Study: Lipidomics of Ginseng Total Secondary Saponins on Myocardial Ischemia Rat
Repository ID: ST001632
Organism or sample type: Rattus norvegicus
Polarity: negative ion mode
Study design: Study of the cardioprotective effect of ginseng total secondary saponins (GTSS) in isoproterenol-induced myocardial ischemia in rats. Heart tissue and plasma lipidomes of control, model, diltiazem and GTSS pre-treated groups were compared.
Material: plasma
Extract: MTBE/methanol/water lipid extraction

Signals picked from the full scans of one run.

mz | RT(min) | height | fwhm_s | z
889.619 | 13.36 | 5.6e3 | 6 | 1
844.645 | 13.36 | 3.4e3 | 13 | -
874.647 | 13.36 | 2.6e3 | 5 | -
680.576 | 13.37 | 6.0e3 | 4 | -
942.657 | 13.37 | 5.0e3 | 6 | 1
782.652 | 13.37 | 3.9e3 | 4 | -
896.646 | 13.37 | 3.3e3 | 4 | -
644.599 | 13.37 | 3.1e3 | 4 | -
664.589 | 13.39 | 5.5e3 | 4 | -
924.671 | 13.39 | 5.4e3 | 4 | -
922.580 | 13.39 | 3.1e3 | 6 | -
904.574 | 13.39 | 3.1e3 | 15 | -
894.549 | 13.39 | 2.4e3 | 16 | -
876.693 | 13.39 | 1.9e3 | 7 | -
871.661 | 13.39 | 1.7e3 | 11 | -
928.685 | 13.41 | 3.8e3 | 4 | -
898.580 | 13.41 | 3.5e3 | 17 | -
849.667 | 13.41 | 3.4e3 | 4 | -
870.549 | 13.41 | 3.3e3 | 15 | -
833.611 | 13.41 | 1.9e3 | 15 | -
844.563 | 13.43 | 2.4e3 | 8 | -
830.650 | 13.43 | 1.4e3 | 5 | -
971.623 | 13.45 | 4.4e3 | 8 | -
846.537 | 13.45 | 1.7e3 | 5 | -
847.018 | 13.45 | 1.6e3 | 5 | -
890.694 | 13.46 | 4.6e3 | 5 | -
435.846 | 13.46 | 3.7e3 | 7 | -
717.479 | 13.46 | 3.2e3 | 16 | -
845.451 | 13.46 | 2.9e3 | 4 | 3
845.469 | 13.46 | 2.8e3 | 4 | 3
845.370 | 13.46 | 1.3e3 | 7 | -
664.625 | 13.48 | 3.2e3 | 5 | -
456.832 | 13.48 | 2.8e3 | 7 | -
845.414 | 13.48 | 2.0e3 | 4 | 2
844.689 | 13.48 | 1.8e3 | 4 | -
845.362 | 13.48 | 1.8e3 | 8 | 2
845.382 | 13.48 | 1.5e3 | 7 | 2
846.830 | 13.48 | 1.5e3 | 8 | -
845.406 | 13.48 | 1.3e3 | 5 | -
684.615 | 13.50 | 5.9e3 | 5 | 1
889.702 | 13.50 | 4.9e3 | 4 | -
893.606 | 13.50 | 4.2e3 | 9 | 1
920.627 | 13.50 | 3.6e3 | 9 | -
952.675 | 13.50 | 2.2e3 | 5 | -
845.140 | 13.50 | 9.0e2 | 4 | 3
942.689 | 13.52 | 2.9e3 | 4 | -
802.539 | 13.52 | 1.8e3 | 11 | -
854.578 | 13.54 | 6.1e3 | 20 | -
832.645 | 13.54 | 5.4e3 | 4 | -
828.695 | 13.54 | 3.2e3 | 5 | 1
700.602 | 13.54 | 2.1e3 | 5 | -
713.442 | 13.54 | 1.2e3 | 12 | -
796.669 | 13.56 | 5.2e3 | 4 | -
844.563 | 13.56 | 2.4e3 | 5 | -
828.570 | 13.57 | 3.9e3 | 47 | -
593.355 | 13.57 | 3.4e3 | 11 | -
698.418 | 13.57 | 2.2e3 | 4 | -
792.533 | 13.57 | 2.0e3 | 13 | -
847.695 | 13.59 | 4.8e3 | 6 | -
758.608 | 13.59 | 4.6e3 | 4 | -
862.652 | 13.59 | 3.0e3 | 5 | 1
881.612 | 13.59 | 1.1e3 | 5 | -
940.702 | 13.61 | 5.1e3 | 5 | -
601.394 | 13.63 | 5.4e3 | 25 | -
950.675 | 13.63 | 3.9e3 | 8 | -
1011.642 | 13.63 | 3.6e3 | 9 | -
903.717 | 13.64 | 5.7e3 | 8 | -
762.514 | 13.64 | 5.2e3 | 8 | -
859.997 | 13.64 | 4.8e3 | 6 | 2
859.963 | 13.64 | 4.0e3 | 6 | 2
860.849 | 13.64 | 3.9e3 | 6 | -
860.840 | 13.64 | 3.8e3 | 7 | -
859.928 | 13.64 | 3.7e3 | 8 | 1
859.441 | 13.64 | 3.6e3 | 8 | 2
860.010 | 13.64 | 3.5e3 | 7 | 2
953.694 | 13.64 | 3.4e3 | 6 | -
725.511 | 13.64 | 3.4e3 | 16 | -
860.245 | 13.64 | 3.2e3 | 6 | 3
859.401 | 13.64 | 3.0e3 | 9 | 2
860.044 | 13.64 | 2.9e3 | 6 | 2
859.943 | 13.64 | 2.9e3 | 8 | 2
861.031 | 13.64 | 2.8e3 | 5 | 2
859.356 | 13.64 | 2.6e3 | 8 | 2
860.947 | 13.64 | 2.3e3 | 7 | 2
859.073 | 13.64 | 2.3e3 | 6 | 3
836.564 | 13.64 | 2.2e3 | 10 | -
858.888 | 13.64 | 1.9e3 | 8 | 3
860.231 | 13.64 | 1.9e3 | 6 | 3
859.122 | 13.64 | 1.9e3 | 7 | 3
861.082 | 13.64 | 1.5e3 | 6 | -
861.428 | 13.64 | 1.3e3 | 7 | -
860.813 | 13.66 | 5.3e3 | 6 | -
859.934 | 13.66 | 5.1e3 | 3 | 2
463.839 | 13.66 | 4.8e3 | 6 | -
652.625 | 13.66 | 4.4e3 | 5 | -
859.307 | 13.66 | 4.3e3 | 5 | 2
860.021 | 13.66 | 4.2e3 | 5 | 2
859.982 | 13.66 | 3.8e3 | 6 | 2
859.330 | 13.66 | 3.6e3 | 6 | 1
860.535 | 13.66 | 3.5e3 | 6 | 3
